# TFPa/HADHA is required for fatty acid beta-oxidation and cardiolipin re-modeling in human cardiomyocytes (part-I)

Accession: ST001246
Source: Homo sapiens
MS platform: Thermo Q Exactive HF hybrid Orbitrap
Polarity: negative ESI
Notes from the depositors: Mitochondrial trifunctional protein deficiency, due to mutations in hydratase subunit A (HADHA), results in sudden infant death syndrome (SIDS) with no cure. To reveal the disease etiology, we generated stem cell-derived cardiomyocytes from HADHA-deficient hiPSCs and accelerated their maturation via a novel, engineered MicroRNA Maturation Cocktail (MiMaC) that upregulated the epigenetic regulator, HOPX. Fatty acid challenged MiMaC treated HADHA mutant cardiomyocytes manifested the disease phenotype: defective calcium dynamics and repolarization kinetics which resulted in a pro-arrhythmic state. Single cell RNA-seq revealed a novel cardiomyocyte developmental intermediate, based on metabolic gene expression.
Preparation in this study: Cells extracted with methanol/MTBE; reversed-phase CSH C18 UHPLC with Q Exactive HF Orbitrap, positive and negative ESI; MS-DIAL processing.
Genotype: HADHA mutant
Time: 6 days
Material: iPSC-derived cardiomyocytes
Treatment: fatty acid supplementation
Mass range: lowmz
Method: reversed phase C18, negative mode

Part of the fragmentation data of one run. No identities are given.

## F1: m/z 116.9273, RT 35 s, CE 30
(73.0280 | 19)
(90.0084 | 16)
(99.9246 | 220)
(116.9272 | 999)

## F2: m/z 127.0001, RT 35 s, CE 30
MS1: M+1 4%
(73.0893 | 756)
(83.6513 | 999)
(86.8586 | 893)
(91.6754 | 817)

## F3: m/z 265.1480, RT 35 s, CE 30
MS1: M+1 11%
(96.9588 | 290)
(265.1480 | 999)

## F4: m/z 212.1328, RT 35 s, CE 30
(92.0493 | 315)
(134.0271 | 67)
(136.0426 | 240)
(141.0004 | 280)
(146.0964 | 467)
(148.1122 | 999)
(156.0116 | 209)

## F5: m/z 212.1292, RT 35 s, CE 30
(92.0493 | 278)
(134.0270 | 58)
(136.0426 | 208)
(141.0005 | 278)
(146.0965 | 480)
(148.1121 | 999)
(156.0116 | 218)

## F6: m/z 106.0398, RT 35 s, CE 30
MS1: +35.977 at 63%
(85.2931 | 23)
(90.6211 | 21)
(102.1240 | 27)
(104.2793 | 25)
(106.0398 | 999)

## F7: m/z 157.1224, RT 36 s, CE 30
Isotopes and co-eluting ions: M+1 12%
(89.0132 | 14)
(91.0288 | 9)
(98.9378 | 41)
(113.0954 | 8)
(113.9250 | 138)
(114.9329 | 11)
(116.0244 | 11)
(130.0396 | 34)
(157.1224 | 999)

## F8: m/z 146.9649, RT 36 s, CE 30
(74.0554 | 919)
(85.7209 | 999)

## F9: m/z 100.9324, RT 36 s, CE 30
(99.9246 | 804)
(100.4594 | 22)
(100.9247 | 163)
(100.9322 | 999)

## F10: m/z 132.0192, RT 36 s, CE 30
(76.7915 | 252)
(77.0133 | 999)
(91.0289 | 550)

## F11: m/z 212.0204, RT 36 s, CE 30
(92.0493 | 299)
(134.0270 | 68)
(136.0426 | 246)
(141.0002 | 270)
(146.0965 | 440)
(148.1122 | 999)
(156.0115 | 186)

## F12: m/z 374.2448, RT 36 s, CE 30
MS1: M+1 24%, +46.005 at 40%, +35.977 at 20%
(93.5586 | 11)
(374.2447 | 999)

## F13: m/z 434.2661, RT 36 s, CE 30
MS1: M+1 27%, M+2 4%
(374.2449 | 999)

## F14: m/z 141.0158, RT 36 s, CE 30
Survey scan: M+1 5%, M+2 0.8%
(72.2642 | 679)
(80.3847 | 628)
(84.7816 | 553)
(96.3204 | 484)
(102.2296 | 511)
(109.6466 | 641)
(141.0195 | 999)

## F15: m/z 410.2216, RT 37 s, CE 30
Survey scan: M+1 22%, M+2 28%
(72.9399 | 145)
(80.8622 | 163)
(98.6573 | 145)
(196.6367 | 164)
(213.5856 | 666)
(213.6120 | 824)
(374.2453 | 999)

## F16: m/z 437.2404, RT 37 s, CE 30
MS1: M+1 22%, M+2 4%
(85.9925 | 48)
(154.0910 | 50)
(220.7634 | 77)
(375.2497 | 324)
(376.2517 | 230)
(377.2525 | 999)
(421.2987 | 49)

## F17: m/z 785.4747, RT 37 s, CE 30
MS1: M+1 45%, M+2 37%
(85.9191 | 233)
(148.1619 | 239)
(222.0885 | 215)
(296.8008 | 238)
(301.7432 | 217)
(304.2422 | 368)
(410.2224 | 999)
(616.2846 | 210)

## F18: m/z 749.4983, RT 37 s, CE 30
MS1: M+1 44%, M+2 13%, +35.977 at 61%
(374.2449 | 999)

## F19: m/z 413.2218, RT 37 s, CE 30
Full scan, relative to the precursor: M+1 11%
(85.0651 | 753)
(251.9989 | 838)
(375.2493 | 999)

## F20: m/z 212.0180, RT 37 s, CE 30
(92.0493 | 309)
(134.0272 | 60)
(136.0427 | 253)
(141.0004 | 333)
(146.0965 | 414)
(148.1121 | 999)
(156.0116 | 194)

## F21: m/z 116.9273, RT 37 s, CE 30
(90.0084 | 15)
(99.9245 | 234)
(116.9272 | 999)

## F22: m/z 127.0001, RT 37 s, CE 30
(70.1675 | 902)
(73.9885 | 903)
(81.8810 | 999)
(87.6950 | 971)
(89.6135 | 861)
(119.2952 | 925)

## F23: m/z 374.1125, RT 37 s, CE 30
(374.1299 | 6)
(374.1560 | 5)
(374.2448 | 999)
(374.3318 | 6)
(374.3555 | 7)

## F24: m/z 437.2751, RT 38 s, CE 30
(220.7597 | 114)
(375.2475 | 247)
(376.2511 | 231)
(377.2526 | 999)

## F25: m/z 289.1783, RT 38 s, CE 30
(153.0593 | 59)
(214.2252 | 464)
(232.1087 | 999)
(247.2990 | 57)
(289.1798 | 756)

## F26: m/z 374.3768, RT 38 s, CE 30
(93.5585 | 999)

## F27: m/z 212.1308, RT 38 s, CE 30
(92.0493 | 275)
(134.0271 | 61)
(136.0426 | 223)
(141.0003 | 288)
(146.0965 | 446)
(148.1121 | 999)
(156.0113 | 184)

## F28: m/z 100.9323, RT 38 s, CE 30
(99.9245 | 603)
(100.9324 | 999)

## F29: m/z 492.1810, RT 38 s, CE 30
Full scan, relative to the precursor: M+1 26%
(116.9273 | 999)
(432.1622 | 42)

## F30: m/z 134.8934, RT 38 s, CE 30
(99.9246 | 10)
(134.8935 | 999)
